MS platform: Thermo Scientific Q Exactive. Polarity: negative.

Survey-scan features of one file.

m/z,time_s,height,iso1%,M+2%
119.017,859,7.9e5,-,-
119.017,875,8.0e5,-,-
75.008,878,4.2e6,2,-
121.031,878,3.6e6,3,1
120.035,878,1.1e6,3,10
119.018,878,7.1e5,-,-
119.077,878,4.4e5,5,8
119.017,880,7.6e5,-,-
162.077,882,6.3e5,7,-
119.017,884,7.9e5,-,-
121.031,885,3.3e6,-,-
130.087,885,3.2e6,7,-
116.072,885,1.9e6,5,-
119.017,887,7.6e5,-,-
119.018,888,7.0e5,-,-
119.017,892,7.8e5,-,-
121.030,898,1.6e6,-,-
119.017,900,7.9e5,-,-
146.966,905,5.3e5,-,-
235.953,910,7.7e5,-,-
121.031,917,9.5e6,2,1
75.008,917,8.8e6,2,-
103.040,917,8.5e5,-,-
117.020,917,7.2e5,4,-
98.025,917,5.2e5,-,-
119.017,919,7.1e5,-,-
178.973,922,5.3e5,-,-
75.008,922,3.9e6,2,-
114.936,923,6.1e5,2,47
147.946,923,5.1e5,-,-
119.017,924,5.9e5,-,-
87.009,925,4.9e5,4,-
217.003,926,7.4e5,6,-
119.018,929,5.3e5,-,-
119.017,929,5.1e5,-,-
133.014,931,7.4e5,5,-
191.020,932,7.4e6,7,1
216.928,932,6.2e5,-,-
88.988,932,5.3e5,-,-
196.895,934,1.8e6,-,-
96.970,935,3.6e7,-,-
78.959,935,4.9e6,-,-
194.946,935,2.9e6,-,-
292.923,935,1.4e6,-,-
176.936,935,9.9e5,-,-
119.017,935,6.2e5,-,-
119.077,935,4.4e5,-,-
119.017,940,8.3e5,-,-
118.993,940,5.6e5,-,-
119.017,944,8.8e5,-,-
180.088,945,9.7e6,7,1
148.061,945,1.1e6,6,-
222.098,945,9.4e5,7,-
74.024,945,5.0e5,-,-
130.087,945,1.2e7,7,-
134.047,945,6.5e6,6,-
116.072,945,5.9e6,6,-
162.077,945,2.4e6,7,23
121.030,945,1.9e6,-,-
124.040,945,7.0e5,8,-
146.063,945,4.8e5,9,-
118.993,947,4.6e5,-,-
121.031,948,1.7e7,2,1
120.035,948,3.6e6,-,-
119.077,948,7.2e5,5,23
119.017,950,9.5e5,-,-
119.017,953,9.8e5,-,-
254.913,955,7.6e5,-,-
96.960,956,4.9e5,-,-
119.076,956,4.4e5,-,-
96.960,960,5.1e5,-,-
121.031,962,1.4e7,2,1
120.035,962,2.9e6,-,-
119.018,962,7.4e5,-,-
118.993,962,5.8e5,-,-
119.017,963,1.0e6,-,-
96.960,971,5.7e5,-,-
96.960,975,5.2e5,-,-
119.077,975,6.2e5,4,-
180.088,976,4.5e6,6,-
118.993,978,4.9e5,-,-
96.960,980,5.7e5,-,-
119.076,983,4.9e5,5,18
119.017,985,1.0e6,-,-
180.088,987,5.4e6,6,-
121.031,988,2.0e7,2,1
120.035,988,4.1e6,1,9
103.040,988,9.7e5,3,-
118.993,988,5.0e5,-,-
119.077,988,4.7e5,7,32
119.077,990,6.1e5,-,-
96.960,992,5.6e5,-,-
119.077,994,5.4e5,-,-
174.947,995,1.4e6,-,-
119.017,995,9.6e5,-,-
96.960,995,5.6e5,-,-
118.993,997,5.4e5,7,43
121.031,998,3.4e7,2,1
120.035,998,7.6e6,-,-
180.088,998,6.1e6,6,-
101.024,998,1.3e6,3,-
124.040,998,8.2e5,5,-
222.098,998,7.0e5,-,-
135.045,998,6.2e5,7,-
119.077,998,6.1e5,-,-
94.030,998,5.3e5,-,-
121.031,1000,5.2e6,-,-
96.960,1004,6.0e5,-,-
119.017,1007,9.4e5,-,-
121.031,1008,1.8e7,2,1
120.035,1008,3.9e6,-,-
119.077,1008,5.1e5,-,-
119.017,1010,9.4e5,-,-
118.993,1011,5.1e5,-,-
119.017,1013,9.5e5,-,-
96.960,1013,5.9e5,-,-
121.031,1016,1.4e7,2,1
180.088,1016,6.2e6,6,-
120.035,1016,2.9e6,-,-
118.993,1016,6.1e5,5,22
119.077,1016,5.2e5,-,-
119.017,1017,9.6e5,-,-
96.960,1020,5.8e5,-,-
119.018,1022,8.9e5,-,-
252.924,1023,4.5e5,-,-
119.018,1023,8.5e5,-,-
121.031,1024,1.3e7,-,-
180.088,1024,6.2e6,6,1
124.040,1024,8.1e5,6,-
222.098,1024,7.7e5,6,-
151.061,1024,5.7e5,-,-
118.993,1024,5.5e5,-,-
119.077,1025,4.6e5,-,-
119.017,1027,8.5e5,-,-
119.035,1029,7.5e7,5,28
75.008,1029,4.5e6,2,-
120.035,1030,4.9e6,-,-
119.077,1030,6.6e5,-,-
122.035,1030,5.1e5,-,-
119.077,1035,4.7e5,-,-
194.906,1039,2.6e6,-,-
272.883,1039,4.5e5,-,-
119.018,1045,9.5e5,-,-
119.018,1049,9.3e5,-,-
119.077,1051,5.9e5,-,-
121.031,1051,1.2e7,2,1
120.035,1051,2.5e6,-,-
118.993,1051,5.7e5,5,18
121.031,1056,4.0e6,-,-
118.993,1058,4.4e5,-,-
121.031,1059,4.2e6,-,-
118.993,1064,4.9e5,-,-
119.018,1065,1.2e6,-,-
119.077,1068,6.1e5,5,23
121.031,1068,1.5e7,2,1
120.035,1068,3.1e6,1,9
235.953,1071,1.5e6,-,-
121.031,1074,3.9e6,-,-
172.958,1077,9.2e5,-,-
120.035,1078,5.9e5,-,-
105.989,1101,6.1e6,-,-
86.000,1109,3.2e6,-,-
124.984,1114,4.6e5,-,-
116.929,1115,1.5e6,-,-
106.041,1115,5.9e5,-,-
